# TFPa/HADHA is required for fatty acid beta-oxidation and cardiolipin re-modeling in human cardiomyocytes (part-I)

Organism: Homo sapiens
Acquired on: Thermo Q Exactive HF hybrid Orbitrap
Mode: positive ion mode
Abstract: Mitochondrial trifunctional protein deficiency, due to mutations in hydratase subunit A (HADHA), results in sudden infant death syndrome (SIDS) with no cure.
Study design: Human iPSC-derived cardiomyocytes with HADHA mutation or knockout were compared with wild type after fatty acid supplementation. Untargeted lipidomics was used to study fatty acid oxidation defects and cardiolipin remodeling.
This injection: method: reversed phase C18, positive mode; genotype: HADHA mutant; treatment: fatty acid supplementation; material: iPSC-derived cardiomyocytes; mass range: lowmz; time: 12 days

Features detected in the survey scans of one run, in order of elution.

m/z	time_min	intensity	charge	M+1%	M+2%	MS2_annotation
884.8062	10.78	3.5e6	1	71	30
149.0233	10.82	2.8e7	-	-	-	C8H5O3+
928.8326	10.86	1.2e8	1	68	24	TG 56:4, C59H106O6 [M+NH4]+
933.7877	10.86	9.7e6	1	62	-	C59H106NaO6+
998.9108	10.86	6.4e6	1	73	27
954.8481	10.90	8.2e7	1	68	25	TG 58:5, C61H108O6 [M+NH4]+
869.8326	10.90	1.0e7	1	64	19
834.7909	10.90	4.8e6	1	61	19	C53H100O5 [M+NH4]+
1024.9262	10.90	3.9e6	1	64	29
860.8062	10.90	5.2e6	1	66	22	C55H102O5 [M+NH4]+
864.8008	10.90	4.1e6	1	63	22	TG 51:1, C54H102O6 [M+NH4]+
890.8165	10.90	3.6e6	1	58	19
980.8635	10.95	1.8e7	1	70	30	TG 60:6, C63H110O6 [M+NH4]+
959.8034	10.95	6.2e6	1	68	24	C61H108NaO6+
149.0233	10.95	3.1e7	-	-	-	C8H5O3+
131.1623	10.97	3.5e6	-	-	-
910.8222	10.98	4.8e6	1	56	-	C59H104O5 [M+NH4]+
141.0006	11.00	3.4e6	-	-	-
301.1409	11.02	4.1e6	1	17	2
149.0233	11.04	3.2e7	-	-	-	C8H5O3+
1006.8792	11.05	7.5e6	1	78	30	TG 62:7, C65H112O6 [M+NH4]+
883.7720	11.08	6.2e6	-	-	-
912.8372	11.09	8.1e6	1	58	18
886.8211	11.09	4.4e6	1	53	-
922.8787	11.09	4.3e6	1	74	24
879.8202	11.10	1.4e8	1	33	7
852.8013	11.10	6.3e7	1	61	19
948.8947	11.10	1.4e7	-	-	-
878.8171	11.12	2.3e8	-	-	-	TG 52:1, C55H104O6 [M+NH4]+
904.8326	11.12	2.2e8	1	63	21	TG 54:2, C57H106O6 [M+NH4]+
949.8980	11.12	9.0e6	-	-	-
962.9094	11.12	4.2e6	1	73	-
974.9104	11.14	1.2e7	1	73	25
930.8476	11.14	6.3e7	1	67	25
909.7877	11.14	7.9e6	1	62	18
988.9263	11.14	4.3e6	1	65	19
1000.9266	11.14	3.5e6	1	63	22
834.7908	11.15	3.9e6	1	64	-
860.8062	11.18	5.0e6	1	61	-
935.8037	11.18	3.9e6	1	67	26
149.0233	11.20	3.3e7	-	-	-	C8H5O3+
369.3515	11.20	9.5e6	1	29	4	C27H45+
131.1623	11.21	3.4e6	-	-	-
367.3358	11.22	8.0e6	1	30	-
982.8792	11.24	1.5e7	1	69	28	TG 60:5, C63H112O6 [M+NH4]+
958.8703	11.24	9.5e6	-	-	-
149.0233	11.26	4.4e7	-	-	-	C8H5O3+
956.8638	11.26	3.9e7	1	68	-	TG 58:4, C61H110O6 [M+NH4]+
862.8221	11.26	2.0e7	1	60	20	C55H104O5 [M+NH4]+
836.8064	11.26	1.6e7	1	62	18	C53H102O5 [M+NH4]+
563.5397	11.26	4.8e6	1	43	-
810.7908	11.26	3.7e6	1	56	-	TG O-48:0, C51H100O5 [M+NH4]+
131.1623	11.27	3.5e6	-	-	-
1008.8948	11.30	6.4e6	1	70	30	TG 62:6, C65H114O6 [M+NH4]+
961.8193	11.30	5.1e6	1	64	27
912.8378	11.30	4.3e6	1	67	-
150.0266	11.30	3.7e6	-	-	-
867.7776	11.30	3.7e6	1	61	20
380.2794	11.30	3.6e6	1	23	-
888.8371	11.30	3.5e6	1	78	28
149.0234	11.35	3.6e7	-	-	-	C8H5O3+
141.0004	11.35	3.7e6	1	7	-
301.1410	11.39	8.4e6	1	17	-
131.1624	11.41	3.5e6	-	-	-
149.0233	11.41	3.6e7	-	-	-	C8H5O3+
914.8534	11.44	3.6e6	1	70	22
932.8638	11.46	3.4e7	1	66	23	TG 56:2, C59H110O6 [M+NH4]+
958.8793	11.46	1.3e7	1	68	28	TG 58:3, C61H112O6 [M+NH4]+
911.8035	11.46	5.7e6	1	55	18
937.8194	11.46	3.9e6	1	52	20
976.9263	11.46	3.5e6	1	66	25
163.1328	11.46	3.5e6	-	-	-
906.8484	11.47	5.0e7	1	63	23	TG 54:1, C57H108O6 [M+NH4]+
880.8327	11.47	2.3e7	1	61	20	TG 52:0, C55H106O6 [M+NH4]+
149.0233	11.51	3.4e7	-	-	-	C8H5O3+
301.1410	11.53	7.1e6	1	18	2
149.0233	11.54	3.8e7	-	-	-	C8H5O3+
985.8981	11.57	4.6e6	1	39	9
724.6969	11.59	2.3e8	1	53	14	CE 22:1, C49H86O2 [M+NH4]+
729.6519	11.59	1.8e7	1	57	15
1076.0141	11.59	9.3e6	1	88	36
984.8949	11.59	6.6e6	-	-	-	TG 60:4, C63H114O6 [M+NH4]+
1010.9108	11.59	3.4e6	-	-	-	TG 62:5, C65H116O6 [M+NH4]+
369.3516	11.59	7.4e8	1	29	4	C27H45+
243.2107	11.59	4.5e6	1	21	-	C18H27+
161.1324	11.61	4.6e6	1	14	-	C12H17+
147.1168	11.61	3.4e6	-	-	-	C11H15+
864.8379	11.62	1.8e7	1	58	20	C55H106O5 [M+NH4]+
838.8220	11.62	6.1e6	1	57	18	C53H104O5 [M+NH4]+
890.8534	11.62	3.8e6	1	69	26	C57H112NO5+
565.5554	11.62	3.6e6	1	34	-
591.5708	11.62	3.5e6	1	44	12
149.0233	11.66	3.4e7	-	-	-	C8H5O3+
149.0234	11.72	5.4e7	1	9	-	C8H5O3+
301.1410	11.72	1.5e7	1	17	-
413.2662	11.72	4.0e6	1	25	-
163.1328	11.75	3.4e6	-	-	-
131.1623	11.76	3.8e6	-	-	-
934.8795	11.79	7.6e6	1	65	25
960.8952	11.79	7.6e6	1	71	26	TG 58:2, C61H114O6 [M+NH4]+
986.9105	11.79	5.1e6	1	73	29	TG 60:3, C63H116O6 [M+NH4]+
908.8639	11.80	6.2e6	1	65	22	TG 54:0, C57H110O6 [M+NH4]+
163.1328	11.82	3.3e6	-	-	-
149.0233	11.83	4.6e7	-	-	-	C8H5O3+
866.8536	11.89	3.9e6	1	55	19	C55H112NO5+
369.3515	11.93	5.8e6	1	32	4	C27H45+
149.0233	11.97	5.7e7	1	9	-	C8H5O3+
988.9265	11.97	8.3e6	1	76	24	TG 60:2, C63H118O6 [M+NH4]+
1014.9415	11.97	3.7e6	1	71	25	TG 62:3, C65H120O6 [M+NH4]+
962.9108	11.98	6.5e6	1	64	25	TG 58:1, C61H116O6 [M+NH4]+
149.0233	12.06	5.3e7	-	-	-	C8H5O3+
214.0895	12.08	1.9e8	1	11	-
158.0270	12.08	1.2e7	-	-	-
231.1161	12.08	1.0e7	-	-	-
131.1623	12.08	4.4e6	-	-	-
141.0004	12.08	4.0e6	-	-	-
279.1590	12.13	9.7e7	1	18	-
149.0233	12.13	7.5e7	1	8	1	C8H5O3+
391.2842	12.13	2.0e7	1	26	-
149.0234	12.18	5.5e7	-	-	-	C8H5O3+
163.1328	12.21	3.4e6	-	-	-
149.0233	12.25	6.0e7	-	-	-	C8H5O3+
209.0808	12.28	3.8e6	-	-	-
366.2638	12.33	1.6e7	-	-	-	C21H36NO4+
369.3513	12.34	5.8e7	1	29	4	C27H45+
1045.0042	12.34	1.2e7	1	77	32
1115.0824	12.34	3.3e6	1	77	36
216.0853	12.39	8.5e6	-	-	-
149.0233	12.40	5.5e7	-	-	-	C8H5O3+
149.0233	12.43	6.4e7	-	-	-	C8H5O3+
478.3890	12.47	8.3e6	1	31	-
367.2672	12.47	3.6e6	-	-	-
149.0233	12.52	6.0e7	1	8	-	C8H5O3+
380.2794	12.52	6.8e6	-	-	-	C22H38NO4+
205.0859	12.53	1.7e7	-	-	-	C12H13O3+
130.1590	12.68	6.5e7	1	9	-	C8H20N+
228.1049	12.68	3.8e6	1	10	4	C11H18NO2S+
301.1410	12.69	1.5e7	1	17	2
226.9514	12.69	5.5e6	-	-	-
186.0581	12.71	3.1e7	1	7	4
131.1624	12.72	3.3e6	-	-	-
